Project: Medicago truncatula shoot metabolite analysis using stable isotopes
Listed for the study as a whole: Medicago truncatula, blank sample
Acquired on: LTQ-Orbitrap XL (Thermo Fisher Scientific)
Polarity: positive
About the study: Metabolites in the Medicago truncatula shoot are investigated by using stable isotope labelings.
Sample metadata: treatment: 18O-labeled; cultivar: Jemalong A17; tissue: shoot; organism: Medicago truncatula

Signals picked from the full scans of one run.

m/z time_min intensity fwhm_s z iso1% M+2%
387.347 40.24 1.7e5 9 1 17 -
383.259 40.27 1.0e5 31 1 21 -
343.267 40.30 2.9e5 132 1 21 -
605.423 40.30 2.6e5 12 1 46 94
603.419 40.30 1.4e5 12 1 55 -
288.254 40.33 4.1e5 12 1 19 -
278.639 40.33 1.2e5 14 2 25 -
332.331 40.36 1.6e5 11 1 24 -
284.331 40.39 1.1e5 11 1 21 -
258.624 40.42 1.4e5 11 2 24 -
500.276 40.42 9.9e4 11 1 23 -
524.372 40.45 1.6e5 42 1 27 -
409.248 40.75 1.2e5 279 - - -
353.269 40.87 5.0e5 11 1 23 -
277.138 40.87 2.5e5 11 2 28 -
515.322 40.87 1.9e5 11 1 27 12
780.545 40.90 3.4e5 270 - - -
342.337 40.90 1.7e5 9 1 22 -
800.521 41.02 1.3e5 285 - - -
399.264 41.02 1.0e5 425 - - -
314.342 41.20 2.2e5 11 1 22 -
440.410 41.29 3.7e5 9 1 25 -
278.248 41.29 1.9e5 26 1 21 -
389.739 41.41 1.1e5 185 - - -
353.269 41.46 4.7e5 11 1 20 -
532.349 41.46 4.4e5 12 1 31 9
537.304 41.46 3.0e5 12 1 32 12
515.322 41.46 2.1e5 11 1 27 8
497.312 41.46 9.9e4 12 1 24 -
326.378 41.49 4.9e5 9 1 27 -
277.138 41.49 1.3e5 12 2 26 -
517.205 41.77 1.1e5 13 1 25 -
181.123 41.89 1.8e5 13 1 9 -
183.127 41.89 1.5e5 14 1 15 -
398.762 42.01 2.0e5 452 - - -
341.251 42.07 2.6e5 293 1 21 4
381.244 42.07 1.6e5 303 1 21 -
587.424 42.19 6.1e5 13 1 45 -
540.427 42.19 2.1e5 9 1 26 -
741.527 42.22 6.0e5 255 - - -
